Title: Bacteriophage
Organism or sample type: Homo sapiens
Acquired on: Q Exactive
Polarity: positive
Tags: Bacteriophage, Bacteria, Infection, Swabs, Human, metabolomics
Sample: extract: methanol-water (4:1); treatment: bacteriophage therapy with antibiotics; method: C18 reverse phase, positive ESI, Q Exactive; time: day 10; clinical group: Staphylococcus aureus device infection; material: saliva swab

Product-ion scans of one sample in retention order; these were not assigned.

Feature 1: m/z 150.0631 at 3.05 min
mz: [105.0334, 106.0367, 150.0629]
intensity: [20, 68, 100]

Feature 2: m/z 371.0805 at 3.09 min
mz: [56.9654, 105.0337, 150.9842, 179.0015, 197.0123, 212.9845, 215.0230, 220.9897, 239.0005, 265.0165, 267.0545, 283.0266, 285.0647, 371.0806]
intensity: [4, 8, 11, 18, 100, 9, 33, 5, 11, 18, 42, 28, 12, 33]

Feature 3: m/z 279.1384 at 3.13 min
mz: [107.0856, 109.0649, 111.0806, 133.1014, 175.1117, 193.1227, 211.0756, 223.0757, 225.0915, 237.0913, 251.1072, 261.1274, 261.1856, 279.1355]
intensity: [17, 30, 21, 18, 22, 17, 21, 33, 15, 38, 18, 18, 22, 100]

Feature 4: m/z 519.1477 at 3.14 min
mz: [69.0339, 86.0965, 87.0442, 89.0598, 176.7822, 189.1096, 261.7365, 349.3448, 374.1392, 467.1976, 519.1479]
intensity: [6, 9, 10, 19, 6, 6, 6, 6, 7, 6, 100]

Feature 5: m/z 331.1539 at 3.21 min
mz: [119.0493, 137.0598, 149.0598, 151.0755, 163.0757, 189.0910, 195.0810, 227.1066, 253.0856, 253.1223, 255.1019, 285.1127, 287.1281, 331.1526]
intensity: [13, 54, 15, 100, 18, 32, 14, 30, 14, 14, 29, 23, 37, 56]

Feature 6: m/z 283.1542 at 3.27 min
mz: [93.0701, 95.0856, 107.0494, 107.0857, 119.0858, 121.1015, 135.1171, 145.1014, 163.1122, 181.1227, 197.0126, 227.1283, 265.1433, 283.1524]
intensity: [15, 23, 16, 21, 12, 12, 51, 24, 79, 19, 11, 100, 11, 74]

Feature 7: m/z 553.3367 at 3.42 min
mz: [69.0340, 83.0490, 93.0700, 131.0852, 137.0597, 151.0573, 176.1150, 251.1261, 267.1581, 277.1399, 309.1682, 325.1103, 351.2171, 553.3407]
intensity: [17, 6, 7, 7, 10, 6, 6, 8, 12, 6, 11, 8, 7, 100]

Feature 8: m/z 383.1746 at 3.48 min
mz: [56.9654, 71.0496, 80.0236, 83.0494, 99.0442, 123.0419, 195.0766, 203.0953, 211.0640, 221.1060, 229.0751, 247.0858, 265.0964, 365.1957]
intensity: [4, 4, 4, 3, 7, 27, 6, 21, 4, 8, 46, 100, 6, 4]

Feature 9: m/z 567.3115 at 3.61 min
mz: [81.0338, 83.0492, 91.0545, 95.0492, 105.0701, 123.0415, 159.0815, 165.0895, 251.1245, 307.1518, 351.1779, 365.1915, 509.2627, 567.3124]
intensity: [42, 44, 27, 30, 26, 44, 31, 28, 31, 29, 35, 37, 36, 100]

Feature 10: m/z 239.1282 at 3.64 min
mz: [59.0498, 81.0702, 89.0599, 93.0700, 95.0490, 95.0857, 105.0337, 107.0856, 109.0650, 137.0962, 153.0916, 163.0758, 221.1548, 239.1263]
intensity: [12, 15, 21, 11, 11, 11, 100, 10, 14, 10, 28, 88, 13, 54]

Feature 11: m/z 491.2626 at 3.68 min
mz: [83.0495, 95.0490, 107.0854, 109.0648, 119.0860, 125.0961, 127.1118, 145.1016, 153.0915, 170.8435, 186.9509, 335.1835, 433.2126, 473.2535]
intensity: [75, 72, 62, 87, 54, 85, 61, 62, 73, 51, 51, 100, 81, 59]

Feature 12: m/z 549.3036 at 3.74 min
mz: [60.9990, 73.0288, 79.0546, 89.0600, 109.0647, 119.0858, 123.8331, 133.0868, 223.0940, 549.3013]
intensity: [6, 9, 7, 13, 7, 7, 6, 6, 8, 100]

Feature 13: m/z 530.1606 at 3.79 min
mz: [105.0337, 150.9843, 163.0757, 235.0057, 252.0090, 253.0163, 272.0135, 293.0480, 310.0513, 311.0576, 316.0035, 334.0152, 370.0485, 414.0796]
intensity: [43, 4, 100, 6, 3, 14, 3, 6, 4, 14, 30, 5, 3, 8]

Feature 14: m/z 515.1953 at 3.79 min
mz: [89.0600, 131.0018, 179.0017, 189.0436, 191.0594, 197.0124, 209.0706, 215.0229, 261.1100, 277.0772, 295.0858, 313.0956, 399.1127, 515.1935]
intensity: [4, 5, 16, 7, 16, 80, 5, 35, 4, 4, 100, 24, 18, 4]

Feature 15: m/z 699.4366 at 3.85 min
mz: [81.0338, 229.0751, 247.0860, 269.1069, 333.1741, 351.1844, 369.1956, 387.2062]
intensity: [4, 11, 6, 9, 7, 12, 100, 27]

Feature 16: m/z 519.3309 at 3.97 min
mz: [95.0495, 107.0858, 123.0812, 125.0963, 127.1120, 131.0857, 149.0605, 163.1123, 251.1259, 363.2169, 403.2080, 461.2923, 501.3231, 519.3279]
intensity: [5, 5, 5, 10, 4, 5, 5, 6, 7, 8, 10, 5, 5, 100]

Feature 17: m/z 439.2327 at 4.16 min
mz: [81.0704, 83.0859, 93.0700, 95.0857, 107.0861, 109.1011, 111.0807, 123.0810, 123.1169, 133.1011, 135.1172, 163.1124, 227.1282, 415.4779]
intensity: [78, 100, 75, 70, 50, 45, 49, 47, 56, 57, 91, 62, 72, 40]

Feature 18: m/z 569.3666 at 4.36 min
mz: [79.0547, 83.0856, 91.0547, 93.0700, 95.0857, 97.1015, 111.0810, 125.0958, 189.1123, 227.1279, 245.1383, 314.7876, 336.3647, 569.3719]
intensity: [7, 7, 6, 8, 9, 13, 7, 10, 9, 9, 7, 7, 6, 100]

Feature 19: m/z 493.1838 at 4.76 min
mz: [71.0497, 81.0701, 93.0704, 95.0859, 99.0804, 107.0857, 109.1016, 123.0809, 125.0965, 127.1122, 133.1014, 335.2218, 422.0320, 493.1842]
intensity: [7, 9, 9, 7, 8, 11, 10, 7, 11, 7, 10, 12, 7, 100]

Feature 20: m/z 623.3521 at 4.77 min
mz: [69.0704, 89.0600, 95.0493, 125.0963, 142.9389, 189.1125, 191.1067, 227.1278, 240.2071, 311.1266, 335.2201, 425.0714, 441.8874]
intensity: [3, 3, 4, 4, 33, 5, 3, 3, 3, 100, 55, 3, 3]

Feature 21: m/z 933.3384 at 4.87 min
mz: [105.0340, 149.0601, 197.0124, 215.0229, 223.0283, 267.0547, 285.0651, 327.0554, 345.0650, 371.0814, 389.0927, 451.0380, 469.0487, 619.2258]
intensity: [10, 42, 40, 15, 8, 33, 11, 15, 8, 36, 8, 49, 34, 100]

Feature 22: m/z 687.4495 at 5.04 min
mz: [89.0597, 99.9069, 156.0046, 233.1970, 323.1691, 335.1675, 347.1890, 351.1619, 353.1782, 369.1739, 371.1898, 389.1993, 412.2138, 594.2510]
intensity: [7, 4, 6, 5, 6, 9, 5, 14, 18, 9, 100, 82, 6, 5]

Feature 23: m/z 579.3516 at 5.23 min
mz: [57.0706, 71.0858, 81.0702, 86.0604, 89.0599, 93.0704, 95.0861, 133.0859, 173.0957, 335.2201, 381.3145, 391.2458, 536.4184, 579.3523]
intensity: [17, 10, 7, 15, 17, 8, 9, 8, 9, 16, 7, 13, 18, 100]

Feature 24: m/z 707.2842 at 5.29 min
mz: [105.0337, 163.0758, 365.1366]
intensity: [27, 10, 100]

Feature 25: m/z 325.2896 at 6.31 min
mz: [81.0702, 95.0857, 107.0858, 109.1013, 121.1012, 123.1171, 135.1170, 161.1326, 187.1484, 229.1949, 243.2115, 245.2269, 269.2270, 325.2924]
intensity: [100, 52, 10, 16, 12, 8, 9, 9, 12, 7, 7, 58, 11, 54]

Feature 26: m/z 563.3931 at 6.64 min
mz: [124.0497, 165.0893, 207.1010, 207.1360, 221.1154, 223.1307, 249.1469, 251.1257, 266.1512, 267.1577, 337.2336, 563.3939]
intensity: [24, 19, 15, 100, 5, 3, 17, 25, 4, 20, 5, 8]

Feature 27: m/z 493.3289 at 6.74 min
mz: [57.0706, 69.0707, 71.0857, 81.0705, 83.0857, 89.0603, 95.0860, 107.0861, 109.1015, 151.1121, 189.1634, 357.0723, 433.3080, 493.3267]
intensity: [7, 6, 11, 8, 8, 15, 7, 8, 13, 11, 7, 8, 10, 100]

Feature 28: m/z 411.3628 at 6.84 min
mz: [69.0703, 81.0702, 95.0857, 107.0857, 109.1015, 121.1015, 123.1170, 135.1167, 137.1327, 147.1175, 149.1328, 161.1328, 393.3547, 411.3682]
intensity: [26, 56, 81, 26, 44, 34, 40, 24, 75, 26, 27, 33, 52, 100]

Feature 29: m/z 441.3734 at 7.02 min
mz: [81.0703, 95.0856, 107.0858, 109.1013, 119.0857, 121.1014, 123.1169, 133.1012, 135.1170, 149.0965, 149.1329, 189.1640, 423.3623, 441.3764]
intensity: [7, 13, 7, 11, 5, 9, 8, 5, 9, 6, 6, 7, 6, 100]

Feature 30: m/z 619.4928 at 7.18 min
mz: [51.0187, 59.0497, 71.8798, 80.0876, 121.8386, 180.8736, 260.0302, 321.2402, 461.3393, 527.9340, 601.4805, 619.4965]
intensity: [5, 16, 6, 6, 7, 8, 6, 27, 8, 7, 18, 100]

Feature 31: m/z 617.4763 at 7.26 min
mz: [103.9292, 125.0182, 160.0200, 170.9813, 178.9928, 238.1211, 317.2101, 318.9465, 319.2249, 333.1674, 335.2210, 412.9489, 471.1009, 617.4789]
intensity: [5, 5, 6, 5, 5, 5, 6, 5, 29, 8, 33, 5, 5, 100]

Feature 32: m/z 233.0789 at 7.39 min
mz: [57.0344, 59.0498, 64.9130, 72.0951, 233.0790]
intensity: [4, 20, 3, 4, 100]

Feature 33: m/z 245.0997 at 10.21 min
mz: [103.9442, 127.8361, 199.0592, 206.2050, 236.1296, 241.8812, 245.1000]
intensity: [4, 4, 4, 5, 4, 4, 100]

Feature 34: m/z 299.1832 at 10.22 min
mz: [92.9751, 253.1772, 299.1847]
intensity: [7, 15, 100]

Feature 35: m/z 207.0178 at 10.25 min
mz: [115.9642, 116.9720, 133.9747, 156.9908, 165.9911, 184.0017]
intensity: [100, 5, 42, 7, 9, 17]
